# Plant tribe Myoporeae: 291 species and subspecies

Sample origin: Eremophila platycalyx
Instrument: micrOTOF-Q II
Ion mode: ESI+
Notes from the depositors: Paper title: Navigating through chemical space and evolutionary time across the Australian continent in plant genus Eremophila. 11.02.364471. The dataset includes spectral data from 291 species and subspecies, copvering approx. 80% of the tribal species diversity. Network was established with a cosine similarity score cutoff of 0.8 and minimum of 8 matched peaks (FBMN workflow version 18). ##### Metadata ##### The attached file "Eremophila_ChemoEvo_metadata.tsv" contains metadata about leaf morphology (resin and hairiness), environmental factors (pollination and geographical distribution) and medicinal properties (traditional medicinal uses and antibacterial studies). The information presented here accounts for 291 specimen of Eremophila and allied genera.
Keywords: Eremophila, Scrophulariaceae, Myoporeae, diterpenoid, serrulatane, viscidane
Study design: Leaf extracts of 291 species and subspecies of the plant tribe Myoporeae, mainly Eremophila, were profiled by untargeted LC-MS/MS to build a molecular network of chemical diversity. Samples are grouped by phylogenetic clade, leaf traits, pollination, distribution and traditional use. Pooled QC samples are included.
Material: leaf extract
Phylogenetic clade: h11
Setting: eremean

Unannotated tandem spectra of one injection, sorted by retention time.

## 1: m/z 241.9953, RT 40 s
(84.960 100.00)
(102.976 8.53)
(108.962 4.77)
(109.959 6.32)
(138.972 9.26)
(142.969 4.95)
(170.978 5.04)
(172.008 4.58)
(172.983 5.68)
(182.964 34.01)
(183.956 5.32)
(184.972 6.14)
(198.946 10.17)
(200.941 7.79)
(200.973 11.00)
(216.947 4.95)
(218.985 9.63)
(219.987 4.86)

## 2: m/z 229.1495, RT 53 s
(58.063 5.36)
(70.065 85.16)
(84.081 6.05)
(114.059 12.49)
(116.074 5.36)
(128.058 5.46)
(142.087 100.00)
(170.079 7.51)

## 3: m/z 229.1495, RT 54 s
(58.065 5.18)
(60.081 6.84)
(70.065 100.00)
(96.083 7.28)
(107.051 4.82)
(112.051 4.47)
(114.052 12.10)
(114.090 6.67)
(116.066 5.70)
(124.076 9.47)
(125.068 4.47)
(142.087 86.67)
(143.081 4.56)
(210.141 6.40)
(229.152 60.25)

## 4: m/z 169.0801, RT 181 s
(65.037 27.25)
(67.054 70.85)
(68.059 7.52)
(77.035 5.38)
(79.054 29.30)
(81.068 26.20)
(83.050 30.25)
(85.067 7.92)
(91.053 7.92)
(93.036 9.98)
(93.066 5.62)
(94.037 4.83)
(95.048 6.26)
(95.085 25.17)
(105.069 12.67)
(111.044 100.00)
(112.046 7.13)
(123.077 10.37)

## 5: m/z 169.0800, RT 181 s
(65.039 23.80)
(67.054 51.61)
(71.048 8.43)
(79.052 15.93)
(81.070 32.93)
(83.048 43.09)
(91.053 6.32)
(93.032 15.54)
(95.045 3.82)
(95.087 18.74)
(103.050 3.98)
(105.068 10.93)
(109.065 12.57)
(111.044 100.00)
(112.044 5.00)
(123.079 6.40)

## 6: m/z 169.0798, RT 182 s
(65.038 19.82)
(67.054 68.85)
(68.056 5.01)
(77.036 14.10)
(79.054 23.39)
(81.070 35.38)
(81.100 4.61)
(83.049 46.97)
(91.054 6.72)
(93.034 18.51)
(93.070 8.96)
(95.085 19.37)
(103.053 7.78)
(105.068 9.81)
(109.065 14.23)
(111.045 100.00)
(112.046 7.12)
(123.081 6.13)

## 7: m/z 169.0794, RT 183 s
(65.039 32.67)
(67.054 81.54)
(68.997 4.07)
(71.048 5.76)
(77.037 9.77)
(79.053 29.10)
(80.062 3.95)
(81.070 46.24)
(83.049 56.10)
(91.053 7.82)
(93.033 11.06)
(95.085 16.43)
(103.056 4.72)
(105.068 10.74)
(109.062 11.51)
(111.043 100.00)
(112.049 11.77)
(123.080 12.23)

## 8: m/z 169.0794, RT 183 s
(65.039 27.83)
(67.054 60.40)
(68.057 4.37)
(77.038 12.46)
(79.053 14.27)
(81.034 5.68)
(81.070 40.38)
(83.050 39.09)
(84.051 3.72)
(91.053 5.83)
(93.033 20.54)
(95.051 5.07)
(95.087 18.08)
(103.055 4.37)
(105.070 13.01)
(111.043 100.00)
(112.048 16.42)
(123.080 10.00)

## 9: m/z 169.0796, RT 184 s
(65.039 29.37)
(67.054 77.59)
(68.054 4.98)
(77.039 9.76)
(79.055 27.69)
(81.070 39.55)
(82.069 4.16)
(83.049 56.64)
(91.054 12.84)
(93.034 19.67)
(93.070 4.57)
(95.085 19.41)
(98.037 5.08)
(105.071 15.20)
(109.066 5.60)
(111.043 100.00)
(112.051 6.01)
(123.085 5.44)

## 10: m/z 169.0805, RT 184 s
(65.038 31.01)
(67.054 73.78)
(77.037 11.23)
(79.054 26.95)
(81.033 4.21)
(81.069 29.37)
(82.074 8.59)
(83.049 51.42)
(91.054 9.27)
(93.033 16.00)
(94.035 5.33)
(95.085 16.35)
(98.043 4.38)
(105.072 15.33)
(107.047 6.63)
(109.060 6.23)
(111.043 100.00)
(123.080 11.40)

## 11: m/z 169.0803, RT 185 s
(65.039 33.20)
(65.068 5.91)
(67.055 79.10)
(68.057 5.48)
(77.037 10.23)
(79.054 29.61)
(80.058 6.22)
(81.070 30.47)
(83.049 46.39)
(91.056 12.07)
(93.034 21.72)
(93.068 5.80)
(95.086 25.10)
(105.068 17.60)
(109.065 12.87)
(111.044 100.00)
(112.045 8.49)
(123.080 13.65)

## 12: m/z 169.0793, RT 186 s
(65.039 22.39)
(67.054 66.60)
(68.998 4.06)
(77.039 6.84)
(79.055 25.68)
(81.070 33.47)
(83.049 46.66)
(84.052 5.68)
(91.053 10.94)
(93.035 16.46)
(93.071 6.20)
(95.049 4.83)
(95.083 18.12)
(105.070 15.55)
(109.066 5.98)
(111.044 100.00)
(112.047 4.02)
(123.080 6.49)

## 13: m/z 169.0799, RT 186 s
(65.038 19.38)
(67.054 64.65)
(71.052 7.60)
(77.039 6.99)
(79.054 22.07)
(81.070 34.42)
(83.048 60.11)
(84.050 5.21)
(91.053 8.22)
(93.033 17.88)
(93.069 7.42)
(95.048 5.21)
(95.085 16.25)
(105.070 11.79)
(109.066 8.50)
(111.043 100.00)
(112.046 6.76)
(123.083 9.77)

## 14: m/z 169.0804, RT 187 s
(65.038 32.03)
(67.054 69.78)
(68.057 6.51)
(71.048 5.38)
(77.035 4.37)
(79.053 23.38)
(81.070 42.82)
(83.048 51.71)
(91.053 7.84)
(93.034 21.14)
(93.069 7.97)
(95.087 17.77)
(98.038 4.65)
(105.070 16.08)
(109.065 8.97)
(111.044 100.00)
(112.046 7.97)
(123.080 8.11)

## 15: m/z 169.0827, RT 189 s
(65.039 22.31)
(67.054 74.51)
(71.047 5.06)
(77.040 7.13)
(79.054 23.94)
(80.058 4.45)
(81.033 4.27)
(81.069 54.54)
(83.049 47.63)
(84.050 4.62)
(91.054 5.81)
(93.034 18.44)
(93.071 4.89)
(95.088 19.81)
(105.070 10.83)
(111.044 100.00)
(112.047 8.10)
(123.080 8.14)

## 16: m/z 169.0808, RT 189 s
(65.038 19.40)
(67.054 59.03)
(71.050 4.72)
(77.039 8.77)
(79.053 28.30)
(81.070 35.16)
(82.072 5.35)
(83.049 58.54)
(91.054 6.70)
(93.033 12.18)
(93.070 5.73)
(95.084 15.72)
(103.054 5.23)
(105.071 12.65)
(109.069 5.23)
(111.044 100.00)
(112.048 6.66)
(123.083 6.28)

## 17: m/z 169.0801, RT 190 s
(65.038 23.35)
(67.054 55.96)
(68.997 6.18)
(71.047 3.47)
(77.041 5.97)
(79.054 30.32)
(81.069 33.74)
(83.049 51.61)
(91.055 6.35)
(93.034 16.04)
(93.072 4.43)
(95.050 4.85)
(95.085 20.68)
(105.072 12.61)
(109.066 5.81)
(111.044 100.00)
(112.046 4.97)
(123.077 4.97)

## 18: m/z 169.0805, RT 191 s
(65.038 23.58)
(67.054 57.86)
(71.049 4.48)
(77.038 7.72)
(79.055 24.45)
(81.069 31.42)
(83.049 55.76)
(91.055 5.19)
(93.033 18.26)
(93.069 7.18)
(95.086 10.96)
(98.037 5.69)
(105.070 13.45)
(107.048 7.84)
(109.064 8.55)
(111.044 100.00)
(112.048 7.10)
(123.080 9.84)

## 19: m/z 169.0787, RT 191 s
(65.038 30.76)
(67.054 63.09)
(71.048 4.43)
(79.055 20.87)
(81.070 32.69)
(82.070 4.75)
(83.048 42.48)
(85.062 3.28)
(91.054 9.39)
(93.033 13.99)
(95.086 17.24)
(105.071 10.63)
(109.065 4.07)
(111.044 100.00)
(112.045 6.25)
(123.084 4.78)

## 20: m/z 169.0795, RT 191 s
(65.039 21.47)
(67.054 56.40)
(71.046 4.40)
(77.037 12.48)
(79.054 21.95)
(81.070 34.86)
(82.074 4.12)
(83.049 44.92)
(91.055 7.89)
(93.035 14.18)
(93.068 7.09)
(95.051 4.24)
(95.086 13.99)
(105.070 17.71)
(109.066 6.89)
(111.044 100.00)
(112.047 5.74)
(123.081 9.51)

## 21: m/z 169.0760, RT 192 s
(65.039 33.03)
(67.054 84.18)
(71.049 4.72)
(77.038 6.18)
(79.054 27.49)
(81.069 40.48)
(83.049 54.10)
(91.054 10.54)
(93.033 12.63)
(93.069 11.77)
(95.084 29.39)
(98.034 4.41)
(103.051 4.54)
(105.043 4.95)
(105.070 20.21)
(111.044 100.00)
(112.049 7.04)
(123.080 8.81)

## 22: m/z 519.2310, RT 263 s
(95.088 5.84)
(113.060 15.71)
(123.078 10.10)
(135.122 4.43)
(149.095 16.16)
(151.083 4.76)
(161.129 4.54)
(163.110 6.92)
(165.134 3.63)
(169.995 4.14)
(173.988 3.12)
(177.053 5.73)
(189.125 11.18)
(207.137 100.00)
(208.140 15.77)
(209.151 6.70)
(225.147 11.52)
(339.114 3.06)

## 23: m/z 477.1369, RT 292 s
(85.034 5.22)
(95.084 5.40)
(97.031 4.70)
(128.091 4.26)
(146.043 4.26)
(151.038 6.79)
(153.055 8.44)
(163.039 100.00)
(164.041 13.66)
(177.057 16.46)
(261.073 4.87)
(315.087 7.14)
(325.089 17.32)
(325.167 4.61)

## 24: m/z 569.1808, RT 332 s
(177.054 100.00)
(178.062 9.50)
(195.064 13.02)
(213.074 6.82)
(219.112 3.83)
(249.107 11.57)
(323.144 4.75)
(339.106 10.96)

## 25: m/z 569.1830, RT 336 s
(127.034 3.59)
(150.082 3.90)
(177.055 100.00)
(178.055 10.61)
(195.066 33.57)
(196.072 3.12)
(213.072 11.65)
(214.111 4.32)
(339.099 5.10)
(389.131 3.90)

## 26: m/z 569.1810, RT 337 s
(145.029 6.65)
(177.055 100.00)
(178.058 11.74)
(195.065 23.88)
(213.082 3.96)
(339.102 7.24)
(389.133 3.38)

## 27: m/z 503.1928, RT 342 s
(85.028 9.58)
(137.059 100.00)
(138.066 8.05)
(161.061 14.48)
(163.036 6.96)
(175.077 48.63)
(177.060 6.85)
(187.079 27.42)
(207.144 6.74)
(251.103 13.71)
(279.105 17.96)
(280.104 20.02)
(291.106 9.14)
(292.103 10.44)
(311.129 60.16)
(312.130 16.54)
(323.120 18.38)
(377.386 7.40)

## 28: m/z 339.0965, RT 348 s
(81.037 7.26)
(109.028 6.51)
(145.025 41.85)
(146.033 7.68)
(163.038 7.79)
(177.053 100.00)
(178.060 10.35)
(221.975 5.23)

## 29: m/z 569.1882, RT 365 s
(145.033 4.42)
(177.055 100.00)
(178.056 10.78)
(195.068 12.92)
(213.078 7.17)

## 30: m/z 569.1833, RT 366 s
(177.055 100.00)
(178.056 17.96)
(195.066 22.14)
(196.070 4.91)
(213.071 7.09)
(389.124 3.06)
(390.122 3.42)

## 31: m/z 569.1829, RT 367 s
(177.054 100.00)
(178.058 11.47)
(195.065 16.81)

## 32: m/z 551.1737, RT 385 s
(145.031 3.29)
(177.054 100.00)
(178.058 10.62)
(195.063 4.42)
(321.096 6.19)
(339.105 11.06)

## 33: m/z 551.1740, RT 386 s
(177.055 100.00)
(178.058 10.68)
(195.067 3.38)
(321.101 4.15)
(339.105 10.05)

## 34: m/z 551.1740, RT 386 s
(177.054 100.00)
(178.058 10.58)
(195.066 3.50)
(321.094 5.82)
(339.105 11.21)
(340.110 3.04)

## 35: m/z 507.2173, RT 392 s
(93.065 7.47)
(97.029 5.17)
(101.017 5.46)
(121.102 6.90)
(149.097 100.00)
(150.094 13.12)
(151.072 5.65)
(153.116 4.69)
(167.108 19.92)
(173.194 5.94)
(177.051 6.80)
(179.067 22.41)
(180.081 6.71)
(213.116 4.89)
(215.144 5.84)
(293.140 20.40)
(311.146 23.85)
(312.152 6.13)

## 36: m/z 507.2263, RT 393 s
(93.067 5.46)
(97.031 4.14)
(109.068 4.21)
(121.101 6.87)
(133.063 5.85)
(149.097 100.00)
(150.101 15.44)
(161.062 8.27)
(167.104 29.79)
(168.101 5.62)
(177.058 8.42)
(179.068 25.44)
(180.084 5.54)
(293.139 14.82)
(311.148 38.62)
(312.161 6.71)
(339.121 4.21)
(392.917 4.60)

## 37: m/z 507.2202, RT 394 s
(107.083 4.76)
(121.103 8.06)
(127.036 5.77)
(145.044 5.04)
(149.098 100.00)
(150.099 10.80)
(151.075 8.61)
(161.064 9.43)
(167.105 42.85)
(177.060 8.06)
(177.107 4.58)
(179.071 29.76)
(293.136 21.61)
(311.152 34.06)
(312.152 11.08)
(405.706 4.67)

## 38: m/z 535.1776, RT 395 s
(161.060 3.01)
(163.038 4.45)
(177.055 100.00)
(178.058 13.32)
(179.069 11.52)
(195.070 3.01)
(321.098 6.82)
(339.103 13.61)
(340.106 5.37)

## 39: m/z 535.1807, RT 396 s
(177.055 100.00)
(178.057 11.81)
(179.072 8.84)
(321.097 7.98)
(339.105 11.48)
(340.104 3.78)

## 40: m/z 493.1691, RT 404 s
(97.030 4.34)
(121.101 5.62)
(137.056 4.60)
(145.032 9.11)
(177.055 100.00)
(178.058 11.57)
(183.136 5.96)
(209.180 4.17)
(296.191 4.51)
(331.075 6.56)
(331.165 5.53)
(339.105 18.64)
(340.114 10.98)

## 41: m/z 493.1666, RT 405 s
(97.027 8.02)
(145.032 4.62)
(169.120 5.11)
(177.055 100.00)
(177.125 4.86)
(178.059 16.61)
(209.207 4.86)
(323.098 3.97)
(332.077 4.62)
(339.104 32.18)

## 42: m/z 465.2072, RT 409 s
(69.029 4.89)
(81.074 5.83)
(137.059 100.00)
(138.063 9.77)
(146.044 5.08)
(149.095 35.06)
(167.110 14.38)
(175.080 6.02)
(217.080 4.70)
(245.088 5.64)
(293.145 8.55)
(311.147 6.11)
(329.153 6.67)

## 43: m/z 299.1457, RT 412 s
(83.049 34.13)
(84.051 4.70)
(107.086 4.79)
(119.082 5.18)
(149.096 100.00)
(150.099 12.18)
(163.114 8.06)
(173.095 5.27)
(185.048 4.70)

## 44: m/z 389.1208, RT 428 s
(121.068 8.94)
(145.029 15.98)
(149.060 18.46)
(151.039 14.09)
(159.046 9.42)
(177.055 100.00)
(178.058 11.80)
(195.063 11.22)
(201.052 11.04)
(219.063 19.98)
(247.064 10.75)
(265.085 12.46)
(281.115 15.12)
(297.113 8.85)
(307.094 13.32)
(325.107 18.93)
(353.099 11.70)
(371.108 9.52)

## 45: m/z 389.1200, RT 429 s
(125.021 18.63)
(137.057 12.23)
(149.057 26.37)
(173.056 14.71)
(175.042 11.94)
(177.054 100.00)
(178.060 12.89)
(195.068 11.94)
(247.061 13.76)
(265.076 9.84)
(279.098 12.04)
(281.117 9.74)
(307.094 17.76)
(307.144 9.45)
(325.104 26.07)
(325.145 12.99)
(335.086 10.13)
(353.098 12.99)

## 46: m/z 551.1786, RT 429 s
(145.049 4.58)
(149.057 11.27)
(167.072 5.29)
(177.054 100.00)
(178.057 10.85)
(195.069 31.42)
(196.063 6.03)
(219.068 4.63)
(247.056 6.17)
(321.090 6.32)
(325.106 7.48)
(335.090 5.05)
(339.102 5.71)
(343.113 5.61)
(353.101 6.69)
(354.161 4.68)
(371.112 18.43)
(372.112 5.43)

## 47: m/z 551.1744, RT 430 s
(149.062 12.34)
(167.070 8.23)
(175.069 4.90)
(177.055 100.00)
(178.057 10.10)
(195.065 38.92)
(247.061 7.71)
(265.069 8.23)
(307.105 5.31)
(325.104 6.46)
(335.095 5.26)
(335.135 6.87)
(336.091 5.16)
(339.101 5.47)
(343.109 6.41)
(353.093 10.05)
(371.108 13.95)
(371.171 5.47)

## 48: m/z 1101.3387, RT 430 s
(177.055 100.00)
(178.058 13.28)
(195.065 86.52)
(196.076 8.62)
(265.076 10.47)
(265.129 9.30)
(339.106 37.89)
(340.100 7.17)
(343.109 6.49)
(357.123 9.50)
(357.176 5.91)
(371.113 78.86)
(372.111 16.66)
(389.123 51.46)
(390.118 9.20)
(533.187 10.95)
(551.189 6.78)
(551.245 5.91)

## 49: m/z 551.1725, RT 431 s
(149.059 13.88)
(177.055 100.00)
(178.058 14.99)
(195.065 39.06)
(196.073 11.94)
(219.066 7.03)
(247.059 14.58)
(265.074 7.61)
(325.110 10.77)
(335.089 4.92)
(339.107 8.14)
(343.114 7.09)
(343.167 5.56)
(353.102 8.61)
(371.109 13.94)
(371.148 13.00)
(372.122 5.56)
(389.126 4.86)

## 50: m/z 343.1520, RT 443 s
(79.056 18.95)
(91.054 7.37)
(93.031 6.05)
(93.069 54.05)
(105.068 9.65)
(121.100 30.79)
(122.104 8.59)
(131.047 22.80)
(131.089 10.88)
(133.070 6.49)
(149.062 11.76)
(149.096 100.00)
(150.097 6.14)
(150.123 6.84)
(159.046 30.00)
(167.109 16.22)
(177.055 97.71)
(178.059 6.40)

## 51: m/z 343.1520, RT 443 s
(79.053 18.12)
(81.070 5.83)
(91.053 10.56)
(93.070 42.70)
(103.057 7.67)
(105.070 6.75)
(121.100 34.91)
(131.047 15.58)
(131.083 7.04)
(149.056 8.94)
(149.096 91.55)
(150.096 11.71)
(159.043 26.20)
(160.045 8.25)
(167.102 6.35)
(175.035 7.15)
(177.055 100.00)
(178.058 10.27)

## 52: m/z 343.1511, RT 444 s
(79.054 21.85)
(91.057 6.90)
(93.070 46.36)
(94.075 5.81)
(105.068 10.14)
(107.050 5.31)
(111.045 8.54)
(121.065 7.84)
(121.100 28.52)
(131.050 11.24)
(131.083 9.80)
(132.049 4.68)
(149.096 100.00)
(150.101 12.29)
(159.043 26.81)
(167.107 7.57)
(177.055 91.55)
(178.056 6.48)

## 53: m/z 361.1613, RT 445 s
(79.051 5.68)
(81.066 11.94)
(93.070 8.07)
(99.008 4.94)
(111.042 7.75)
(121.066 18.20)
(121.100 7.58)
(131.049 8.24)
(149.060 48.44)
(149.098 40.19)
(150.100 8.81)
(159.044 17.14)
(167.065 6.51)
(167.099 9.56)
(177.054 100.00)
(178.059 11.04)
(193.053 20.68)
(195.063 13.43)

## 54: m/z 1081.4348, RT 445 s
(177.055 22.17)
(195.065 15.23)
(343.153 37.82)
(344.153 7.40)
(361.165 87.60)
(362.169 17.13)
(379.175 100.00)
(380.176 22.96)
(541.252 3.73)

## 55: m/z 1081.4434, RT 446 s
(177.054 26.54)
(178.056 4.20)
(195.066 28.56)
(196.063 4.49)
(343.154 39.40)
(344.154 6.87)
(361.166 100.00)
(362.164 18.99)
(379.177 95.65)
(380.176 26.86)
(381.177 6.65)
(505.199 3.28)
(541.231 6.93)
(542.230 3.69)

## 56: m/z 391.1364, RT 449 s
(121.065 3.77)
(145.028 12.13)
(146.032 3.01)
(149.061 12.24)
(150.061 6.19)
(151.073 4.02)
(161.056 3.08)
(175.040 3.08)
(177.054 100.00)
(178.057 17.79)
(179.066 5.94)
(195.064 12.93)

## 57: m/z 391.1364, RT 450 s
(117.030 3.15)
(121.065 3.60)
(133.063 4.14)
(137.060 4.60)
(145.027 7.42)
(149.061 9.24)
(151.075 4.89)
(161.058 5.76)
(177.054 100.00)
(178.057 21.58)
(179.070 7.79)
(195.063 11.27)
(196.065 5.88)
(197.077 3.36)
(233.150 5.14)

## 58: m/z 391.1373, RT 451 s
(133.062 3.68)
(145.027 8.86)
(149.063 8.21)
(151.076 5.78)
(177.055 100.00)
(178.054 12.32)
(179.067 8.82)
(195.068 10.10)
(197.080 3.25)

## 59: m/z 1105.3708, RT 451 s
(177.053 28.27)
(179.072 15.59)
(195.065 56.64)
(196.074 4.82)
(197.079 35.01)
(339.107 5.83)
(341.120 8.62)
(371.111 11.71)
(372.114 3.95)
(373.127 22.88)
(374.124 7.10)
(389.119 18.30)
(391.139 100.00)
(392.144 21.53)
(393.140 5.87)
(535.185 5.15)
(553.187 29.00)
(554.199 9.57)

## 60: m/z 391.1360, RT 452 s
(81.072 6.04)
(117.031 3.47)
(121.066 5.02)
(133.061 3.17)
(145.032 17.88)
(149.063 13.64)
(151.077 7.65)
(161.059 4.61)
(175.031 3.29)
(177.055 100.00)
(178.058 15.73)
(179.071 18.73)
(195.065 21.53)
(196.089 4.37)
(233.151 4.84)
(307.091 3.53)
